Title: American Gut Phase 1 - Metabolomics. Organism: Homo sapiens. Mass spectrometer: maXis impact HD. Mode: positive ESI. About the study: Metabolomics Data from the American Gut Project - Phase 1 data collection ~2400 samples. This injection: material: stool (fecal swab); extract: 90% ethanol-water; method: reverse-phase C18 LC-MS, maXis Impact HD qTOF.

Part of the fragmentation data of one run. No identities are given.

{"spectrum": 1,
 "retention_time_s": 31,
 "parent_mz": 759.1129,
 "peaks": [[121.064,349],[138.091,389],[139.094,46],[393.974,23],[455.988,28],[475.996,27],[540.003,63],[622.029,999],[623.032,163],[624.034,28]]}

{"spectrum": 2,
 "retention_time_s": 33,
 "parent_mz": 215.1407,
 "peaks": [[129.102,68],[129.954,68],[130.052,81],[137.068,97],[163.005,94],[193.044,73],[199.142,94],[204.063,76],[207.055,146],[215.139,999]]}

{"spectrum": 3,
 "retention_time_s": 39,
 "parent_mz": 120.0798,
 "peaks": [[93.068,26],[96.989,53],[97.994,51],[103.053,185],[120.079,999]]}

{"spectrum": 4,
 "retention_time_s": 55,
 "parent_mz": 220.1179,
 "peaks": [[84.080,105],[90.054,178],[100.037,102],[132.096,80],[181.191,115],[184.077,89],[184.098,86],[188.957,130],[202.110,150],[220.118,999]]}

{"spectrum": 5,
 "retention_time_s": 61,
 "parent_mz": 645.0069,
 "peaks": [[185.095,999],[243.041,973],[262.021,578],[399.840,841],[469.101,736],[480.019,657],[480.967,815],[545.988,841],[561.215,841],[641.512,762]]}

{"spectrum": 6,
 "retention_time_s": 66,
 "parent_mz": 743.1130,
 "peaks": [[105.071,117],[122.097,197],[289.962,93],[341.017,107],[393.979,117],[455.989,76],[476.003,109],[622.033,999],[623.016,121],[664.452,86]]}

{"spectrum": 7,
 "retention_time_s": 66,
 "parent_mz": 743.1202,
 "peaks": [[105.071,139],[122.094,375],[352.947,80],[423.947,95],[475.990,130],[488.994,92],[622.024,999],[623.029,163],[636.813,86],[717.402,83]]}

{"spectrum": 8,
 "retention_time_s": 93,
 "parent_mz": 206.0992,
 "peaks": [[118.065,191],[128.952,32],[143.074,58],[144.080,164],[146.059,370],[147.064,35],[159.090,48],[170.060,59],[188.071,999],[189.075,60]]}

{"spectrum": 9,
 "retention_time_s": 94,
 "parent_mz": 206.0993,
 "peaks": [[118.065,72],[132.082,43],[142.064,26],[143.071,28],[144.078,67],[146.059,286],[159.091,87],[170.059,32],[188.070,999],[189.073,119]]}

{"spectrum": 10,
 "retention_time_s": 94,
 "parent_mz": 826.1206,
 "peaks": [[188.071,70],[205.095,101],[243.938,64],[407.789,55],[476.000,72],[580.877,52],[622.028,999],[623.029,180],[624.048,67],[672.464,55]]}

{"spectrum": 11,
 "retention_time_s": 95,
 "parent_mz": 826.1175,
 "peaks": [[188.068,286],[205.097,315],[246.922,67],[415.977,56],[490.480,56],[540.996,79],[622.026,999],[622.207,59],[623.029,128],[722.956,59]]}

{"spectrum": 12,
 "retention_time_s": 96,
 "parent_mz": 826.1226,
 "peaks": [[188.071,126],[205.095,394],[351.961,57],[393.973,103],[475.991,52],[540.005,86],[622.030,999],[623.030,132],[644.009,58],[660.050,45]]}

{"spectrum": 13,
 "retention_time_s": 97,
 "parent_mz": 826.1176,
 "peaks": [[144.082,42],[188.070,158],[205.096,358],[206.105,31],[330.901,27],[331.952,36],[393.961,31],[558.003,28],[622.030,999],[623.036,116]]}

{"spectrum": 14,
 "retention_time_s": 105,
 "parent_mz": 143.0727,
 "peaks": [[90.950,285],[97.969,539],[114.052,380],[116.060,396],[131.974,365],[143.071,999]]}

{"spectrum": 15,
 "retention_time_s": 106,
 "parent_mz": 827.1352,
 "peaks": [[146.061,37],[188.070,198],[205.096,270],[206.102,39],[455.983,34],[477.991,46],[540.006,59],[558.019,59],[622.030,999],[623.034,120]]}

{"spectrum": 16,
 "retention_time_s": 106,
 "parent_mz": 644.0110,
 "peaks": [[215.073,88],[238.971,68],[424.958,71],[434.047,79],[455.982,105],[534.037,85],[541.514,97],[557.893,102],[641.496,71],[644.009,999]]}

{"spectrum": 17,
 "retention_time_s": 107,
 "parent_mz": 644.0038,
 "peaks": [[271.012,43],[315.820,63],[358.996,43],[392.942,49],[494.017,46],[602.018,106],[622.026,65],[640.647,71],[641.010,108],[644.010,999]]}

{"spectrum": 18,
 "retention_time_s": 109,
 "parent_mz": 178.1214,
 "peaks": [[104.984,46],[119.048,198],[119.877,41],[150.013,39],[158.961,64],[166.985,30],[167.024,101],[178.123,999]]}

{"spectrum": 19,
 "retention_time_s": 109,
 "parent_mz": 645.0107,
 "peaks": [[317.015,232],[336.887,268],[364.970,232],[446.014,384],[459.140,241],[527.937,303],[558.004,268],[607.211,321],[641.503,553],[645.018,999]]}

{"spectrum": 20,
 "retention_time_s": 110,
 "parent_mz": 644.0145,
 "peaks": [[185.099,49],[296.952,58],[342.976,58],[386.948,65],[406.099,54],[450.535,54],[539.143,51],[641.500,133],[642.211,58],[644.012,999]]}

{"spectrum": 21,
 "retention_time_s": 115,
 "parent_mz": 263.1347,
 "peaks": [[80.944,44],[102.971,44],[121.060,53],[175.082,101],[202.958,50],[217.102,39],[236.916,46],[257.034,50],[261.132,999],[263.138,123]]}

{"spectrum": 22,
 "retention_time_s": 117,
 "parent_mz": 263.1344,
 "peaks": [[84.960,88],[103.061,64],[109.096,56],[156.947,59],[159.093,54],[185.114,71],[211.989,59],[242.057,69],[261.129,999],[263.132,206]]}

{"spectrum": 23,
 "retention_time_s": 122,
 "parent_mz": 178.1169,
 "peaks": [[86.095,449],[86.976,420],[119.050,999],[131.001,869],[168.015,406]]}

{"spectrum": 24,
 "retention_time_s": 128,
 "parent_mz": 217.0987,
 "peaks": [[114.990,81],[125.982,81],[131.001,72],[144.081,999],[166.907,66],[194.985,78],[195.051,112],[200.077,78],[212.964,98],[217.101,993]]}

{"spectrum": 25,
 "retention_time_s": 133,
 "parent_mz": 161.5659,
 "peaks": [[100.020,281],[113.020,323],[113.034,323],[126.043,739],[132.975,312],[135.047,219],[139.050,843],[146.056,333],[148.059,999],[155.023,250]]}

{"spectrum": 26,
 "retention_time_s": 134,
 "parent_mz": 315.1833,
 "peaks": [[103.037,434],[133.083,225],[156.098,169],[177.112,342],[191.090,157],[203.051,138],[251.150,363],[279.137,261],[297.152,999],[299.158,145]]}

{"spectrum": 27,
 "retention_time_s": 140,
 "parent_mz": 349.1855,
 "peaks": [[139.102,98],[146.026,98],[146.056,101],[206.085,98],[227.198,91],[303.179,88],[307.087,108],[314.104,88],[331.123,88],[349.184,999]]}

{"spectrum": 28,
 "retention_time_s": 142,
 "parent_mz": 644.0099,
 "peaks": [[347.144,85],[511.118,97],[530.182,108],[560.157,91],[622.026,97],[641.028,157],[641.144,83],[641.179,85],[641.415,91],[644.010,999]]}

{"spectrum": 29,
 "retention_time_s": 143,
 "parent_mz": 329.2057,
 "peaks": [[89.059,999],[90.062,92],[133.085,832],[134.088,98],[177.111,403],[239.149,52],[283.173,74],[309.183,38],[327.200,656],[329.210,41]]}

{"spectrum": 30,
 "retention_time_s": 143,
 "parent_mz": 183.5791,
 "peaks": [[113.962,342],[131.972,291],[135.051,154],[139.051,360],[141.956,999],[145.014,183],[148.054,188],[159.968,485],[161.064,834],[168.063,171]]}

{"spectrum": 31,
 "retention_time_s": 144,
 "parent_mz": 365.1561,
 "peaks": [[305.157,122],[306.163,24],[363.163,999],[365.156,417]]}

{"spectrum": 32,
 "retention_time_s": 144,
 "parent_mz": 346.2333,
 "peaks": [[89.059,502],[131.070,44],[133.085,458],[134.088,36],[177.111,165],[221.139,81],[327.201,999],[328.205,271],[329.207,46],[344.226,75]]}

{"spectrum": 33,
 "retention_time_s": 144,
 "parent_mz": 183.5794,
 "peaks": [[97.965,457],[113.962,313],[136.928,294],[139.056,307],[141.956,444],[148.056,464],[159.968,523],[161.065,999],[163.029,503],[177.979,313]]}

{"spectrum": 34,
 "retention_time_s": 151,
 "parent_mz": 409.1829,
 "peaks": [[125.064,30],[196.169,28],[241.038,28],[266.076,29],[270.895,33],[305.075,33],[348.900,30],[385.006,30],[407.187,246],[409.183,999]]}

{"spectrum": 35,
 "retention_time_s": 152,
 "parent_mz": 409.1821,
 "peaks": [[215.107,27],[255.250,33],[290.144,25],[349.181,137],[360.976,46],[376.445,26],[407.110,50],[407.188,999],[407.344,25],[409.183,689]]}

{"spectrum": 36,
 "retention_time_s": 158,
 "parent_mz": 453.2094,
 "peaks": [[119.085,23],[136.028,24],[233.768,27],[291.078,25],[361.141,43],[373.172,45],[413.118,24],[423.211,27],[451.212,233],[453.211,999]]}

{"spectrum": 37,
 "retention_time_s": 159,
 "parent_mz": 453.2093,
 "peaks": [[138.053,37],[207.182,25],[227.115,23],[237.113,22],[356.891,24],[393.211,190],[394.214,23],[451.215,999],[451.705,35],[453.210,858]]}

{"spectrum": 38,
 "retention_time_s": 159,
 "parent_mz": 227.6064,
 "peaks": [[138.086,227],[161.065,651],[174.067,227],[183.076,666],[196.090,280],[205.094,999],[205.912,265],[206.094,242],[224.054,242],[226.092,265]]}

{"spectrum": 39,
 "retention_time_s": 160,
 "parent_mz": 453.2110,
 "peaks": [[393.210,116],[451.215,999],[453.212,240]]}

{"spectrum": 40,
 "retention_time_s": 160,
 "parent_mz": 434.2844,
 "peaks": [[89.059,320],[133.086,404],[134.088,43],[177.111,188],[221.140,61],[309.185,34],[415.252,999],[416.258,157],[417.258,35],[432.282,337]]}

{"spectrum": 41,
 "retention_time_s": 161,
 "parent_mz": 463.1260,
 "peaks": [[205.017,704],[223.025,377],[241.037,811],[265.061,369],[297.063,999],[298.072,385],[315.077,941],[407.186,737],[414.372,295],[461.304,377]]}

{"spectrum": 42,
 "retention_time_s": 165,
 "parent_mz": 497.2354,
 "peaks": [[437.235,107],[463.151,22],[495.242,999],[497.234,522]]}

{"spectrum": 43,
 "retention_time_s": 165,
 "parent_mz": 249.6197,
 "peaks": [[145.016,323],[161.066,999],[170.931,323],[174.074,645],[183.013,385],[196.087,344],[205.094,698],[207.048,500],[227.106,937],[233.069,791]]}

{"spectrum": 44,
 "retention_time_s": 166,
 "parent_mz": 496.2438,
 "peaks": [[139.044,56],[176.107,50],[181.173,46],[215.143,48],[426.037,49],[437.235,747],[438.238,174],[480.149,48],[494.174,64],[496.248,999]]}

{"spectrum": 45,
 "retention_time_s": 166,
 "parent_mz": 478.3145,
 "peaks": [[89.059,355],[133.085,448],[134.092,42],[177.111,154],[221.136,44],[265.165,79],[459.281,999],[460.283,250],[461.282,62],[476.305,701]]}

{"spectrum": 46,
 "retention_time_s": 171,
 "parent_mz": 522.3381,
 "peaks": [[89.059,409],[133.085,435],[177.112,187],[221.137,94],[265.164,39],[503.305,974],[504.309,262],[505.312,44],[520.332,999],[522.337,74]]}

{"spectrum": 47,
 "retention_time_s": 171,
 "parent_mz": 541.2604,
 "peaks": [[166.116,32],[171.112,32],[308.133,46],[373.176,33],[481.260,151],[482.265,35],[493.151,36],[538.273,33],[539.266,998],[541.263,999]]}

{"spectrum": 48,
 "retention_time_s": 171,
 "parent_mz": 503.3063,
 "peaks": [[89.058,529],[131.070,70],[133.085,999],[134.089,74],[177.111,503],[221.139,123],[265.163,116],[309.191,88],[327.199,67],[503.306,885]]}

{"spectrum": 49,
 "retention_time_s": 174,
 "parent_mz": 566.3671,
 "peaks": [[87.043,48],[89.059,514],[133.086,379],[177.111,204],[221.138,68],[547.333,788],[548.336,248],[549.338,45],[564.359,999],[566.369,80]]}

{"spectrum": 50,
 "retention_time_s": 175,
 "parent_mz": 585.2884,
 "peaks": [[133.092,31],[177.116,24],[276.006,28],[282.117,27],[289.090,29],[416.270,38],[445.534,28],[455.148,24],[583.297,114],[585.289,999]]}

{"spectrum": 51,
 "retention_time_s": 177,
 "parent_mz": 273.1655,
 "peaks": [[121.066,122],[121.086,82],[133.078,112],[138.020,84],[164.998,373],[174.064,93],[183.107,79],[200.066,95],[214.088,87],[273.168,999]]}

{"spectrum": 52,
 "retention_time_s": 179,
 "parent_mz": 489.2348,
 "peaks": [[191.088,129],[195.083,153],[223.076,221],[229.154,122],[259.133,122],[280.034,170],[473.190,170],[486.192,133],[487.211,146],[489.236,999]]}

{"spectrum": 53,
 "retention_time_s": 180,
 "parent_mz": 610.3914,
 "peaks": [[89.058,235],[131.069,25],[133.086,175],[177.112,110],[221.137,35],[591.359,412],[592.363,105],[593.364,29],[608.385,999],[610.391,77]]}

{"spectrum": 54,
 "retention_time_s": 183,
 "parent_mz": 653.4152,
 "peaks": [[87.045,155],[89.059,754],[133.085,537],[134.092,89],[177.112,262],[221.139,82],[265.168,103],[635.388,999],[636.390,429],[653.409,856]]}

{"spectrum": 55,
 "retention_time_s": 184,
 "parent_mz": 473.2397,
 "peaks": [[114.101,99],[177.071,37],[195.080,45],[223.068,39],[255.101,220],[256.105,59],[297.113,171],[298.113,43],[315.123,50],[473.239,999]]}

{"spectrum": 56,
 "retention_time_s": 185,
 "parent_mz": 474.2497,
 "peaks": [[114.101,462],[195.081,309],[223.075,326],[237.086,207],[255.102,683],[290.138,214],[297.111,999],[315.117,265],[414.211,173],[457.208,200]]}

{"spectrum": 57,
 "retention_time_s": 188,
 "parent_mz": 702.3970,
 "peaks": [[698.432,28],[702.397,999]]}

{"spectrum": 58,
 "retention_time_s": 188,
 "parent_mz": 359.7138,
 "peaks": [[89.058,999],[133.083,412],[144.077,623],[154.031,337],[166.092,920],[207.054,448],[210.111,404],[232.128,309],[277.093,285],[351.207,408]]}

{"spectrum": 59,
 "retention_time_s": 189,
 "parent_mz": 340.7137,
 "peaks": [[80.053,134],[89.059,999],[124.079,138],[133.084,518],[142.092,80],[146.096,148],[168.108,106],[177.111,235],[309.198,124],[314.034,94]]}

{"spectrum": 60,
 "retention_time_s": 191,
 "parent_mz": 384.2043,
 "peaks": [[89.057,37],[133.092,44],[144.076,56],[177.111,38],[188.106,68],[260.129,45],[373.720,72],[381.700,50],[382.199,66],[384.206,999]]}

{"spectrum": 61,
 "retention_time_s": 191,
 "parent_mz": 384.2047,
 "peaks": [[89.060,67],[90.065,39],[133.083,51],[144.074,48],[210.116,47],[232.128,46],[373.207,45],[381.697,104],[382.191,50],[384.204,999]]}

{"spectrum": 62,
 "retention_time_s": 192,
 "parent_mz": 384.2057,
 "peaks": [[89.062,71],[175.101,53],[188.112,80],[210.121,108],[218.105,59],[249.013,77],[359.067,53],[359.240,62],[361.026,57],[384.205,999]]}

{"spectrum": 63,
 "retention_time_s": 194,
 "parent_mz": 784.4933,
 "peaks": [[89.057,182],[133.084,370],[177.115,210],[255.064,85],[471.245,82],[522.071,76],[529.353,89],[767.468,78],[781.917,66],[784.497,999]]}

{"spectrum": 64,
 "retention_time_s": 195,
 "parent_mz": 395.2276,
 "peaks": [[89.058,999],[133.084,835],[144.075,318],[166.090,465],[175.094,133],[177.112,370],[188.104,616],[189.110,108],[221.138,178],[283.186,117]]}

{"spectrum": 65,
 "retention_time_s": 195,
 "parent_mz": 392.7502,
 "peaks": [[89.059,740],[133.084,999],[146.093,160],[155.100,183],[177.114,576],[188.104,167],[199.127,337],[221.138,188],[265.164,132],[384.232,345]]}

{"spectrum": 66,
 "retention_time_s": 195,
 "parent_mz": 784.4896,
 "peaks": [[87.042,171],[89.058,224],[131.069,96],[133.086,296],[203.134,63],[409.196,72],[518.092,56],[767.465,147],[768.469,168],[784.490,999]]}

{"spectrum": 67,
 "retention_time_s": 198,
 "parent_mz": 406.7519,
 "peaks": [[87.042,132],[89.058,939],[102.066,136],[133.085,999],[146.093,197],[155.101,244],[177.113,640],[199.126,186],[221.141,186],[239.147,169]]}

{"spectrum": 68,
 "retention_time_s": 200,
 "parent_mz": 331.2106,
 "peaks": [[85.029,26],[111.091,26],[149.008,27],[207.051,32],[227.010,33],[258.076,26],[265.101,42],[287.978,26],[329.196,126],[331.208,999]]}

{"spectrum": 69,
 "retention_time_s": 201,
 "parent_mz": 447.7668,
 "peaks": [[89.058,999],[133.086,744],[134.085,247],[166.091,567],[177.111,874],[188.101,480],[210.120,247],[369.229,229],[428.262,225],[439.257,502]]}

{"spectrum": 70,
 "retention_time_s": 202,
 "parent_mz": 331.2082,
 "peaks": [[125.025,27],[132.101,27],[162.090,24],[273.169,24],[279.132,28],[287.059,26],[301.109,30],[329.141,30],[329.196,140],[331.210,999]]}

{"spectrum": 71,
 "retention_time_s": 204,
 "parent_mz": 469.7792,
 "peaks": [[89.058,943],[133.086,999],[144.076,402],[166.089,444],[177.108,527],[188.102,749],[210.115,301],[243.154,208],[461.265,481],[461.765,273]]}

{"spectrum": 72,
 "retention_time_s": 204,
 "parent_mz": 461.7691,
 "peaks": [[87.044,265],[89.058,999],[133.086,508],[144.074,267],[166.092,194],[177.115,139],[188.102,135],[221.137,342],[459.292,128],[461.774,130]]}

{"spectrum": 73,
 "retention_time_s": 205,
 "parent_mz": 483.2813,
 "peaks": [[89.058,892],[124.080,205],[133.085,999],[166.090,441],[177.111,777],[188.102,349],[221.137,342],[243.151,216],[254.144,199],[265.165,286]]}

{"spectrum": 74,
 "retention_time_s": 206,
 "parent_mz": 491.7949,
 "peaks": [[89.060,506],[133.087,999],[166.088,447],[177.109,741],[188.102,375],[193.045,312],[210.117,497],[232.129,425],[483.272,475],[483.784,624]]}

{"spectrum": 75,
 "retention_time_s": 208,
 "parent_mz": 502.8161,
 "peaks": [[89.058,732],[133.085,999],[144.077,186],[166.088,166],[177.111,388],[188.105,316],[199.123,311],[221.138,166],[472.310,164],[501.266,292]]}

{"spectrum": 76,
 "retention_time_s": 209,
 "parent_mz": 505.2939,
 "peaks": [[89.059,750],[133.084,999],[144.079,288],[166.085,129],[177.113,189],[188.100,343],[221.138,210],[283.172,122],[502.221,140],[503.229,122]]}

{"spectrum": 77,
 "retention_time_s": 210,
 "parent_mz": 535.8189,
 "peaks": [[89.060,999],[133.084,691],[177.114,461],[193.049,524],[210.117,461],[232.126,435],[254.143,371],[524.826,469],[527.303,418],[535.816,751]]}

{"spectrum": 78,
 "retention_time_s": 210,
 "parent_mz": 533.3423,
 "peaks": [[89.058,926],[133.088,999],[177.112,916],[188.103,372],[193.053,445],[221.138,458],[516.821,325],[524.823,325],[527.307,886],[527.811,485]]}

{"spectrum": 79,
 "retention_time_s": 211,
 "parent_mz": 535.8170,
 "peaks": [[89.059,984],[102.067,324],[133.087,999],[144.077,324],[177.113,849],[193.050,427],[199.127,314],[519.246,427],[527.299,818],[527.807,417]]}

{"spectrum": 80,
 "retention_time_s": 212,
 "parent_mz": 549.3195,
 "peaks": [[89.058,752],[133.085,999],[166.089,372],[177.111,759],[188.103,251],[210.116,292],[221.139,185],[232.130,364],[243.152,185],[254.141,300]]}

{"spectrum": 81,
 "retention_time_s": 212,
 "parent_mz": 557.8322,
 "peaks": [[89.059,999],[133.084,394],[177.111,528],[232.130,184],[243.152,165],[546.837,216],[547.336,209],[549.321,645],[549.820,597],[557.828,689]]}

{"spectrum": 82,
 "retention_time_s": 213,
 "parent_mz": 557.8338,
 "peaks": [[89.059,694],[133.084,999],[166.090,385],[177.112,366],[221.144,286],[546.844,224],[547.347,303],[549.316,692],[549.819,256],[557.830,699]]}

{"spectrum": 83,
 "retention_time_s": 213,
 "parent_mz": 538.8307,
 "peaks": [[89.059,999],[124.081,355],[133.086,904],[155.098,263],[177.111,972],[199.124,414],[221.144,303],[243.154,119],[265.163,198],[353.213,119]]}

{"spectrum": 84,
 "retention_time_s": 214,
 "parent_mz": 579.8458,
 "peaks": [[89.059,400],[133.084,613],[177.113,223],[193.050,537],[254.146,273],[563.264,276],[569.354,312],[571.334,428],[571.831,293],[579.843,999]]}

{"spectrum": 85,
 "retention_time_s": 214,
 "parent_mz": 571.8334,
 "peaks": [[89.058,633],[133.086,911],[177.112,999],[188.104,571],[199.126,298],[210.114,350],[221.140,288],[254.147,192],[276.157,196],[571.834,188]]}

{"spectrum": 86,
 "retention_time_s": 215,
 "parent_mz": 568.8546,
 "peaks": [[89.059,668],[133.085,999],[144.078,201],[177.111,614],[178.116,198],[188.106,294],[210.116,266],[232.128,371],[265.171,184],[567.308,606]]}

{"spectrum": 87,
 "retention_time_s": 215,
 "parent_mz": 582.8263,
 "peaks": [[89.060,434],[133.084,559],[155.099,195],[177.112,216],[193.047,264],[571.340,298],[579.317,193],[579.848,593],[580.354,249],[582.827,999]]}

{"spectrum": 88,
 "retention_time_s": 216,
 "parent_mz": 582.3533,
 "peaks": [[89.058,478],[133.085,999],[155.098,108],[177.111,537],[199.125,258],[221.138,138],[243.150,225],[571.331,80],[579.825,130],[580.349,180]]}

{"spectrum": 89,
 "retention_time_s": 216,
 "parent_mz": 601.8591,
 "peaks": [[89.059,542],[133.086,502],[177.111,259],[210.115,219],[232.132,221],[590.866,196],[593.353,315],[593.848,164],[599.382,155],[601.859,999]]}

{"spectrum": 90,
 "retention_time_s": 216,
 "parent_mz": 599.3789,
 "peaks": [[89.059,976],[133.084,999],[177.111,428],[188.103,229],[582.853,215],[590.867,450],[591.366,385],[593.344,584],[593.850,428],[599.386,813]]}

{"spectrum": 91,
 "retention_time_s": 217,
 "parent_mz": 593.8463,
 "peaks": [[89.058,988],[117.093,206],[133.085,999],[177.112,151],[210.117,184],[221.137,275],[232.129,291],[243.156,164],[254.144,160],[276.148,166]]}

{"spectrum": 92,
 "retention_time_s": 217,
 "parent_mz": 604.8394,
 "peaks": [[89.060,175],[133.089,207],[144.079,187],[177.113,426],[188.103,184],[593.351,350],[601.863,515],[602.356,341],[602.862,177],[604.838,999]]}

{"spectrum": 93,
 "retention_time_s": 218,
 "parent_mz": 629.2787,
 "peaks": [[177.117,35],[369.083,35],[393.146,36],[473.235,37],[490.922,40],[609.134,46],[626.351,743],[626.851,671],[627.351,368],[629.279,999]]}

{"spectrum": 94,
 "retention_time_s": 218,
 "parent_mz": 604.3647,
 "peaks": [[89.057,422],[133.085,999],[177.113,991],[188.103,190],[221.142,342],[265.163,428],[593.345,186],[601.326,289],[601.859,247],[602.359,303]]}

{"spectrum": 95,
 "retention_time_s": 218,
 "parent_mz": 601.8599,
 "peaks": [[87.041,138],[89.058,759],[133.086,999],[177.113,565],[221.107,129],[221.140,290],[254.144,114],[593.343,109],[599.394,113],[601.859,315]]}

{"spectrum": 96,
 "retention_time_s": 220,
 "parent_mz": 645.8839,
 "peaks": [[89.061,513],[133.086,353],[177.115,307],[637.369,473],[637.873,347],[638.384,274],[643.407,295],[643.902,323],[644.016,652],[645.878,999]]}

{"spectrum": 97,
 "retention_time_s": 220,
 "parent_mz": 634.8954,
 "peaks": [[80.052,211],[89.058,999],[133.086,871],[177.112,445],[210.113,303],[221.137,428],[265.163,194],[276.158,457],[283.171,217],[633.342,394]]}

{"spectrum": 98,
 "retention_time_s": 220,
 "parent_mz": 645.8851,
 "peaks": [[89.060,345],[133.086,225],[177.113,203],[634.891,225],[635.396,190],[637.371,391],[637.873,222],[643.402,345],[644.008,445],[645.891,999]]}

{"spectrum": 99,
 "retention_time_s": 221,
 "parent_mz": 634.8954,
 "peaks": [[87.042,278],[89.058,999],[133.084,658],[177.113,194],[188.106,185],[221.140,171],[254.143,162],[255.140,151],[318.219,153],[633.332,284]]}

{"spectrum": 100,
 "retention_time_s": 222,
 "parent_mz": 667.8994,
 "peaks": [[89.058,665],[133.085,530],[177.112,214],[221.139,229],[254.144,193],[657.404,178],[659.379,352],[660.382,220],[665.417,178],[667.894,999]]}

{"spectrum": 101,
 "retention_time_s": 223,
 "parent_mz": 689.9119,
 "peaks": [[89.060,417],[133.086,230],[177.111,217],[210.118,168],[438.301,168],[678.931,349],[681.412,398],[681.899,359],[687.446,333],[689.907,999]]}

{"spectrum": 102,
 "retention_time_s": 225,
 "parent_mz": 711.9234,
 "peaks": [[133.083,785],[193.043,301],[221.140,555],[254.144,555],[701.420,380],[701.927,500],[703.414,595],[709.449,738],[709.951,476],[711.929,999]]}

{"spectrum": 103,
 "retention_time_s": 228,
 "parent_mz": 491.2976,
 "peaks": [[80.053,348],[89.059,717],[102.067,627],[124.080,378],[133.085,953],[155.099,714],[166.091,200],[177.111,999],[199.125,276],[221.135,375]]}

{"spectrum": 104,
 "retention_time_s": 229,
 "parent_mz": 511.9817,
 "peaks": [[89.059,999],[124.081,437],[133.084,809],[155.098,264],[166.089,360],[168.102,199],[177.110,991],[188.101,165],[215.129,233],[221.144,221]]}

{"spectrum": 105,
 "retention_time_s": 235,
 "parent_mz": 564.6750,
 "peaks": [[80.055,298],[87.044,260],[89.060,808],[102.068,260],[124.079,301],[133.084,999],[155.101,462],[168.110,307],[177.114,563],[199.125,301]]}

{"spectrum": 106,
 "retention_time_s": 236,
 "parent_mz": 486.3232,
 "peaks": [[124.074,72],[306.159,66],[353.057,89],[359.196,66],[368.175,68],[467.304,70],[468.316,116],[481.260,72],[484.256,91],[486.322,999]]}

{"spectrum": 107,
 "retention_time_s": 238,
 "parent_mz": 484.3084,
 "peaks": [[86.066,58],[359.159,60],[360.288,65],[408.239,68],[463.267,78],[466.294,140],[467.308,67],[468.299,60],[481.288,87],[484.301,999]]}

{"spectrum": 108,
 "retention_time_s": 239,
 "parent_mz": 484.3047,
 "peaks": [[89.059,68],[146.093,146],[164.000,69],[166.092,69],[230.777,69],[310.177,71],[465.296,60],[466.302,163],[467.300,84],[484.306,999]]}

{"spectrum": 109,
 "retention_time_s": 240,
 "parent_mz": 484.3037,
 "peaks": [[133.085,133],[148.078,74],[195.114,96],[245.080,74],[253.056,82],[448.283,219],[465.305,105],[466.295,336],[467.291,187],[484.308,999]]}

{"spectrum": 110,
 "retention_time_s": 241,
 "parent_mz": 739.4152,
 "peaks": [[242.098,94],[246.160,106],[422.226,92],[458.212,117],[497.198,109],[608.019,97],[612.182,120],[644.009,100],[652.573,92],[739.409,999]]}

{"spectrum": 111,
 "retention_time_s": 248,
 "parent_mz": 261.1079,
 "peaks": [[132.066,52],[186.184,30],[214.213,77],[217.179,52],[218.874,37],[229.151,30],[237.020,39],[243.014,35],[258.122,64],[261.111,999]]}

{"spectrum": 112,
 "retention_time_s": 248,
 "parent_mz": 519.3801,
 "peaks": [[113.096,127],[129.101,226],[145.103,158],[147.110,186],[221.140,145],[325.255,145],[489.183,121],[516.798,133],[517.362,526],[519.383,999]]}

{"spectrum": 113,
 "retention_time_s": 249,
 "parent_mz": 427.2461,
 "peaks": [[83.047,37],[115.074,33],[239.172,36],[257.143,37],[367.198,50],[390.279,37],[425.207,35],[425.285,42],[425.667,35],[427.247,999]]}

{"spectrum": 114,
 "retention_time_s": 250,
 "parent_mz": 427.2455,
 "peaks": [[90.053,51],[95.048,55],[121.085,45],[218.058,58],[239.070,46],[373.271,54],[397.736,51],[425.185,70],[425.215,54],[427.248,999]]}

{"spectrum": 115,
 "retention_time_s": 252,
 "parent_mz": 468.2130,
 "peaks": [[133.102,97],[214.110,88],[299.140,99],[331.120,99],[334.158,97],[369.269,127],[408.193,138],[448.011,108],[452.194,155],[468.213,999]]}

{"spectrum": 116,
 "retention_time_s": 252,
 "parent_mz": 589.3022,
 "peaks": [[299.121,133],[333.187,390],[346.189,289],[347.192,142],[348.203,174],[421.236,128],[464.221,291],[465.223,458],[466.230,222],[589.304,999]]}

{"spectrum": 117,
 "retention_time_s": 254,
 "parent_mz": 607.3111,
 "peaks": [[148.075,741],[149.076,130],[166.086,833],[273.145,140],[291.169,999],[292.172,162],[299.140,128],[480.217,297],[589.297,181],[607.314,838]]}

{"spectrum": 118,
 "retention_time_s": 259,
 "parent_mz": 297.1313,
 "peaks": [[83.012,71],[114.088,80],[123.079,63],[216.014,71],[229.963,68],[237.110,120],[279.229,63],[283.972,99],[295.149,87],[297.131,999]]}
